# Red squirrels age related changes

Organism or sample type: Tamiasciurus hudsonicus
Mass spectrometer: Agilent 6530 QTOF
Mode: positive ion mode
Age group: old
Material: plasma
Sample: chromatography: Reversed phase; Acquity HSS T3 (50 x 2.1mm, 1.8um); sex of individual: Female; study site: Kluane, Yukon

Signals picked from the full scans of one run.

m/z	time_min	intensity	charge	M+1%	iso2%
235.028	13.74	9.7e3	-	-	-
357.129	13.74	7.9e3	1	25	-
189.023	13.74	6.7e3	1	14	-
396.089	13.74	6.5e3	1	25	-
139.019	13.74	6.2e3	-	-	-
355.062	13.74	4.6e3	1	21	-
187.133	13.75	7.7e3	-	-	-
253.067	13.75	5.4e3	-	-	-
271.078	13.75	3.9e3	-	-	-
281.136	13.75	2.9e3	1	20	-
209.115	13.76	1.5e4	1	13	-
169.122	13.77	3.0e3	-	-	-
211.130	13.78	3.1e3	-	-	-
203.128	13.93	8.9e3	1	14	-
184.991	13.95	4.3e3	-	-	-
348.239	13.96	2.9e3	1	26	-
747.409	14.05	3.1e3	1	38	23
330.138	14.07	3.7e3	-	-	-
422.130	14.28	8.6e3	2	54	-
383.170	14.31	3.4e3	1	23	-
155.107	14.33	4.3e3	1	19	-
187.133	14.33	4.5e3	1	17	-
241.142	14.34	1.3e4	1	14	-
209.116	14.34	6.8e3	-	-	-
223.130	14.35	3.0e3	-	-	-
230.175	14.36	4.8e3	-	-	-
252.158	14.37	5.5e3	-	-	-
212.164	14.37	4.4e3	-	-	-
237.112	14.37	3.0e3	-	-	-
248.168	14.38	1.3e4	1	16	-
231.146	14.38	3.0e3	-	-	-
211.131	14.44	3.6e3	-	-	-
163.112	14.45	1.4e4	1	12	-
143.962	14.51	5.3e3	-	-	-
422.130	14.52	5.0e3	1	27	-
184.991	14.57	4.6e3	-	-	-
214.179	14.66	6.0e3	1	16	-
268.189	14.66	4.9e3	1	19	-
236.162	14.66	3.8e3	-	-	-
253.142	14.67	4.1e3	-	-	-
422.129	14.68	5.7e3	2	52	-
475.195	14.70	6.1e3	1	26	-
435.202	14.70	3.9e3	-	-	-
137.062	14.71	3.3e3	-	-	-
261.111	14.73	1.1e4	1	15	-
143.960	14.73	5.7e3	-	-	-
172.977	14.76	1.3e4	-	-	-
143.963	14.78	5.6e3	-	-	-
358.259	14.78	1.0e4	1	24	-
59.050	14.80	3.6e3	-	-	-
149.013	14.83	2.9e3	-	-	-
191.164	14.83	5.0e3	-	-	-
245.080	14.83	3.6e3	-	-	-
214.132	14.84	5.0e3	-	-	-
192.139	14.85	1.7e4	1	18	-
216.196	14.85	5.8e3	1	15	-
535.252	14.85	3.3e3	1	32	-
238.177	14.86	4.8e3	-	-	-
301.217	14.86	3.3e3	1	26	-
209.118	15.01	2.8e3	-	-	-
143.962	15.02	5.6e3	-	-	-
301.217	15.04	4.4e3	1	23	-
535.252	15.05	3.2e3	1	26	-
239.126	15.10	1.3e4	1	15	-
199.133	15.10	5.7e3	-	-	-
233.152	15.14	1.2e4	-	-	-
193.159	15.14	3.1e3	-	-	-
177.056	15.16	6.3e3	1	20	-
245.079	15.17	1.7e4	1	14	-
223.104	15.17	3.4e3	-	-	-
347.187	15.23	4.4e3	1	27	-
149.004	15.23	3.0e3	-	-	-
253.142	15.23	1.4e4	1	16	-
213.148	15.23	7.3e3	-	-	-
344.245	15.35	9.5e3	-	-	-
344.243	15.36	8.9e3	-	-	-
180.136	15.45	1.2e4	-	-	-
223.132	15.46	3.0e3	-	-	-
255.158	15.47	5.1e3	-	-	-
637.335	15.50	4.7e3	1	31	12
271.155	15.53	3.5e3	-	-	-
293.141	15.53	3.2e3	-	-	-
207.136	15.56	5.4e3	1	20	-
167.142	15.56	2.8e3	-	-	-
233.152	15.58	5.0e3	1	16	-
347.222	15.61	1.1e4	1	24	-
369.204	15.61	4.4e3	1	25	-
143.996	15.61	2.8e3	-	-	-
315.136	15.62	2.8e3	1	22	-
328.249	15.64	5.6e3	-	-	-
265.177	15.71	3.6e3	-	-	-
251.129	15.74	3.9e3	1	23	-
139.966	15.77	3.1e3	-	-	-
315.137	15.80	5.3e3	-	-	-
387.214	15.80	4.5e3	1	24	-
235.164	15.84	7.6e3	-	-	-
96.962	15.86	3.7e3	-	-	-
359.198	15.92	4.7e3	1	25	-
272.186	15.94	6.6e3	1	23	-
274.184	15.94	8.3e3	-	-	-
387.216	15.96	3.9e3	1	21	-
365.233	15.96	3.0e3	-	-	-
158.008	15.97	3.6e3	-	-	-
237.148	15.98	3.7e3	-	-	-
309.076	15.99	2.9e3	-	-	-
245.116	16.06	5.5e3	-	-	-
223.133	16.08	7.7e3	-	-	-
255.163	16.10	5.0e3	-	-	-
277.143	16.11	6.8e3	1	18	-
143.960	16.12	6.6e3	-	-	-
207.136	16.14	3.9e3	-	-	-
237.148	16.14	5.3e3	-	-	-
297.221	16.14	2.8e3	-	-	-
348.275	16.29	7.2e3	-	-	-
143.994	16.30	2.8e3	-	-	-
250.178	16.32	1.7e4	1	19	-
421.275	16.36	3.8e3	1	42	11
515.298	16.37	3.8e3	1	38	-
229.119	16.38	3.1e3	-	-	-
235.167	16.38	3.0e3	-	-	-
777.694	16.40	7.5e3	1	20	-
142.966	16.48	5.4e3	-	-	-
249.184	16.49	2.9e3	-	-	-
143.960	16.52	7.4e3	-	-	-
140.989	16.52	2.8e3	-	-	-
363.251	16.53	3.1e3	1	27	-
323.258	16.54	4.1e3	-	-	-
376.271	16.55	6.5e3	1	25	-
182.985	16.56	1.0e4	-	-	-
277.180	16.57	7.3e3	1	18	-
299.164	16.58	4.3e3	-	-	-
193.120	16.58	3.9e3	-	-	-
410.166	16.63	5.1e3	1	21	-
239.131	16.63	3.0e3	-	-	-
387.181	16.64	1.2e4	1	26	-
404.207	16.64	7.1e3	1	26	8
290.212	16.65	1.3e4	1	26	-
404.210	16.65	5.9e3	1	31	9
330.265	16.65	3.3e3	-	-	-
289.178	16.68	3.4e3	-	-	-
227.165	16.73	1.1e4	1	15	-
235.132	16.73	8.6e3	1	16	-
195.138	16.74	1.5e4	1	14	-
213.149	16.74	4.6e3	1	15	-
253.144	16.74	4.3e3	1	19	-
167.076	16.74	2.8e3	-	-	-
263.130	16.76	6.1e3	-	-	-
271.089	16.77	4.1e3	-	-	-
401.247	16.78	7.7e3	1	30	12
223.167	16.79	1.7e4	1	15	-
194.118	16.79	8.8e3	-	-	-
201.185	16.79	7.3e3	-	-	-
139.966	16.79	3.2e3	-	-	-
183.174	16.81	3.8e3	1	15	-
295.189	16.81	3.3e3	-	-	-
197.095	16.83	6.5e3	-	-	-
107.029	16.83	3.5e3	-	-	-
279.158	16.89	5.3e3	-	-	-
257.115	16.89	5.2e3	1	25	-
235.134	16.90	5.2e3	1	17	-
129.983	16.90	3.0e3	-	-	-
183.174	16.94	3.6e3	-	-	-
201.185	16.95	7.3e3	1	14	-
295.223	16.96	2.8e3	1	19	-
353.230	16.97	7.4e3	1	21	6
169.159	17.01	1.0e4	1	14	-
327.182	17.01	5.7e3	1	21	-
362.218	17.02	7.1e3	1	25	-
192.073	17.02	6.2e3	-	-	-
399.112	17.02	3.1e3	1	23	37
143.994	17.06	2.9e3	-	-	-
267.158	17.10	5.9e3	-	-	-
350.987	17.10	3.0e3	-	-	-
348.990	17.10	2.8e3	-	-	-
235.136	17.13	4.1e3	-	-	-
289.142	17.14	5.8e3	-	-	-
233.152	17.16	2.9e3	-	-	-
201.185	17.17	6.7e3	1	16	-
183.174	17.17	3.9e3	-	-	-
257.173	17.17	3.6e3	-	-	-
223.168	17.18	1.4e4	-	-	-
274.275	17.19	1.3e4	1	20	-
211.134	17.19	1.4e4	1	15	-
155.071	17.19	1.2e4	-	-	-
229.144	17.19	1.0e4	1	18	-
259.095	17.21	3.7e3	-	-	-
426.248	17.21	3.2e3	1	33	-
199.169	17.24	2.8e3	-	-	-
239.162	17.25	3.7e3	-	-	-
276.200	17.27	1.1e4	1	23	-
207.137	17.28	3.5e3	-	-	-
309.171	17.29	3.4e3	1	20	-
185.153	17.29	3.0e3	-	-	-
143.959	17.30	6.7e3	-	-	-
193.123	17.31	3.1e3	-	-	-
357.240	17.34	4.2e3	1	29	-
349.202	17.35	3.2e3	1	32	-
371.184	17.35	3.0e3	-	-	-
227.163	17.38	2.8e3	-	-	-
186.985	17.42	2.9e3	-	-	-
253.145	17.45	4.0e3	-	-	-
333.169	17.48	1.9e4	1	18	-
223.167	17.48	1.8e4	1	16	-
311.187	17.48	1.6e4	1	21	-
201.185	17.48	6.4e3	1	18	-
183.175	17.48	5.0e3	1	16	-
334.172	17.48	4.0e3	-	-	-
230.248	17.49	6.7e3	1	17	-
134.565	17.51	2.9e3	-	-	-
273.104	17.52	3.7e3	1	24	-
217.084	17.54	5.7e3	1	11	-
149.060	17.54	1.1e4	1	13	-
279.055	17.54	5.7e3	1	18	-
158.055	17.55	1.4e4	2	23	-
234.590	17.55	5.6e3	-	-	-
193.124	17.56	3.2e3	-	-	-
143.962	17.59	7.6e3	-	-	-
277.181	17.59	5.4e3	1	22	-
249.151	17.59	4.0e3	1	20	-
290.269	17.61	7.5e3	1	20	-
97.970	17.61	6.5e3	-	-	-
386.290	17.63	1.9e4	1	26	5
274.275	17.63	3.3e3	-	-	-
143.960	17.64	7.6e3	-	-	-
357.241	17.65	3.3e3	1	31	-
372.275	17.66	4.6e3	-	-	-
255.158	17.66	2.8e3	-	-	-
186.985	17.70	3.4e3	-	-	-
172.170	17.73	1.4e4	1	14	-
194.147	17.73	3.7e3	-	-	-
307.189	17.74	5.4e3	-	-	-
249.183	17.74	5.2e3	1	18	-
461.255	17.75	6.8e3	1	32	14
519.258	17.75	4.8e3	1	35	-
129.980	17.77	3.0e3	-	-	-
251.164	17.80	4.1e3	1	17	-
233.151	17.80	2.8e3	1	20	-
139.966	17.80	3.2e3	-	-	-
344.281	17.84	5.2e3	-	-	-
295.191	17.85	7.2e3	1	24	-
279.101	17.85	4.0e3	-	-	-
317.185	17.85	4.3e3	-	-	-
233.187	17.85	2.9e3	-	-	-
230.249	17.88	1.3e4	1	16	-
171.138	17.92	3.0e3	-	-	-
275.162	17.94	3.5e3	-	-	-
550.313	17.95	2.8e3	1	33	-
583.215	17.95	3.0e3	1	23	-
251.164	17.98	8.7e3	1	16	-
427.247	17.98	5.9e3	1	27	-
269.175	17.99	1.1e4	1	17	-
344.227	17.99	6.5e3	-	-	-
221.151	18.00	4.0e3	-	-	-
143.959	18.00	7.6e3	-	-	-
435.290	18.03	6.2e3	1	35	-
453.301	18.03	3.9e3	1	33	-
660.060	18.04	4.1e3	-	-	-
829.311	18.04	3.8e3	2	59	-
659.857	18.04	3.8e3	-	-	-
820.830	18.05	1.5e4	2	56	-
820.580	18.05	1.5e4	2	86	-
824.822	18.05	1.3e4	2	51	-
824.572	18.05	1.3e4	2	82	-
824.322	18.05	7.0e3	-	-	-
828.564	18.05	6.0e3	2	88	-
820.331	18.05	8.4e3	-	-	-
519.330	18.05	8.1e3	1	31	-
828.312	18.05	6.4e3	2	97	-
409.258	18.05	5.4e3	1	30	9
479.337	18.05	5.0e3	1	31	-
660.257	18.05	3.3e3	-	-	-
356.281	18.07	4.5e3	1	30	-
209.153	18.08	3.1e3	-	-	-
550.315	18.09	2.9e3	1	32	-
231.136	18.10	4.1e3	1	21	-
280.190	18.10	3.5e3	-	-	-
229.088	18.12	6.4e3	1	15	-
344.280	18.13	2.9e3	-	-	-
261.183	18.14	3.9e3	1	29	-
267.159	18.15	6.5e3	1	17	-
566.354	18.15	6.5e3	1	31	-
227.167	18.15	3.1e3	-	-	-
309.205	18.17	1.0e4	-	-	-
281.175	18.17	2.9e3	-	-	-
269.210	18.18	2.8e3	1	18	-
195.105	18.21	4.1e3	-	-	-
403.247	18.23	4.2e3	1	30	-
126.978	18.27	9.5e3	-	-	-
225.147	18.27	4.9e3	-	-	-
954.726	18.29	4.4e3	1	21	-
363.100	18.30	6.8e3	1	30	-
954.923	18.30	3.7e3	-	-	-
954.527	18.30	2.9e3	1	51	-
648.151	18.30	2.8e3	1	43	17
341.119	18.30	8.1e3	1	27	-
955.124	18.30	3.4e3	-	-	-
235.134	18.32	9.8e3	1	16	-
315.125	18.32	3.3e3	-	-	-
267.161	18.32	3.2e3	-	-	-
289.143	18.33	1.2e4	1	19	-
389.269	18.33	8.3e3	1	27	-
149.060	18.33	7.4e3	1	17	-
371.259	18.34	1.0e4	1	29	-
447.273	18.34	6.9e3	1	34	-
111.117	18.35	5.2e3	-	-	-
199.170	18.35	4.6e3	1	17	-
207.138	18.38	3.7e3	-	-	-
497.348	18.38	3.4e3	1	29	-
519.329	18.39	3.6e3	1	33	-
382.297	18.40	4.7e3	1	28	-
373.273	18.40	3.0e3	-	-	-
183.138	18.44	7.6e3	1	17	-
215.145	18.45	2.8e3	-	-	-
614.182	18.47	8.4e3	1	40	-
684.166	18.47	7.7e3	1	43	14
651.147	18.48	7.8e3	1	45	39
674.137	18.49	6.3e3	1	50	41
273.113	18.52	5.5e3	1	18	-
538.282	18.53	1.4e4	1	34	-
560.265	18.53	3.7e3	1	34	-
554.248	18.54	8.0e3	1	33	16
325.202	18.55	5.8e3	1	24	-
570.219	18.55	3.4e3	1	35	-
533.325	18.55	3.1e3	1	32	-
469.186	18.55	2.8e3	-	-	-
480.279	18.55	1.2e4	1	36	14
357.205	18.55	1.0e4	1	23	-
371.221	18.55	7.7e3	1	30	-
347.185	18.55	4.8e3	1	25	-
516.300	18.55	3.4e3	-	-	-
285.104	18.56	7.1e3	1	22	-
331.228	18.56	6.6e3	1	23	-
462.267	18.56	6.1e3	1	32	13
335.222	18.56	5.1e3	-	-	-
254.084	18.56	4.7e3	1	17	-
297.205	18.56	4.2e3	-	-	-
254.086	18.57	3.9e3	-	-	-
295.111	18.58	4.4e3	-	-	-
404.302	18.59	1.2e4	1	27	6
419.209	18.59	8.1e3	1	27	-
227.085	18.59	3.8e3	2	24	-
771.409	18.59	3.2e3	1	47	17
313.093	18.60	1.7e4	1	22	-
261.185	18.60	1.5e4	1	19	-
716.420	18.60	1.3e4	1	51	19
401.198	18.60	7.2e3	1	28	-
851.398	18.60	6.8e3	1	63	21
475.169	18.60	6.6e3	1	33	10
461.206	18.60	6.4e3	-	-	-
285.188	18.60	4.1e3	-	-	-
119.086	18.60	3.4e3	-	-	-
490.132	18.60	3.0e3	-	-	-
535.259	18.60	2.9e3	1	33	-
491.138	18.60	6.3e3	1	34	-
521.171	18.60	6.2e3	1	33	-
453.170	18.60	3.6e3	-	-	-
456.233	18.60	2.8e3	-	-	-
481.183	18.61	4.3e3	1	30	-
446.255	18.62	5.9e3	-	-	-
253.145	18.68	4.7e3	1	22	-
456.333	18.68	3.7e3	1	33	-
199.169	18.69	9.7e3	1	15	-
181.158	18.69	5.5e3	1	16	-
239.163	18.70	8.4e3	1	13	-
294.205	18.70	3.1e3	-	-	-
143.963	18.75	8.2e3	-	-	-
477.299	18.78	9.8e3	1	26	-
215.165	18.78	6.4e3	-	-	-
367.247	18.78	4.3e3	1	24	-
155.143	18.79	9.3e3	1	12	-
277.178	18.79	4.6e3	1	24	-
373.274	18.80	5.9e3	1	30	-
431.278	18.81	3.8e3	-	-	-
110.009	18.84	4.6e3	-	-	-
296.220	18.85	3.1e3	-	-	-
168.983	18.86	3.0e3	-	-	-
351.216	18.87	6.5e3	-	-	-
357.204	18.89	4.9e3	1	25	12
651.372	18.90	3.3e3	1	42	-
198.186	18.91	1.1e4	1	19	-
220.168	18.91	6.3e3	-	-	-
358.296	18.91	5.2e3	1	27	-
113.964	18.91	4.4e3	-	-	-
593.368	18.92	3.1e3	-	-	-
243.137	18.93	4.3e3	1	25	-
335.220	18.94	4.8e3	-	-	-
318.264	18.99	3.0e3	-	-	-
95.086	19.02	5.5e3	1	12	-
149.132	19.02	4.4e3	1	14	-
109.102	19.02	4.4e3	-	-	-
107.085	19.02	3.5e3	-	-	-
244.228	19.03	1.3e4	1	16	-
311.154	19.03	1.1e4	1	18	-
144.586	19.03	9.0e3	-	-	-
121.100	19.03	7.5e3	1	12	-
151.148	19.03	6.2e3	1	12	-
246.174	19.03	4.0e3	2	28	-
153.591	19.04	5.0e3	2	22	-
83.086	19.04	4.2e3	-	-	-
477.300	19.05	7.3e3	1	31	-
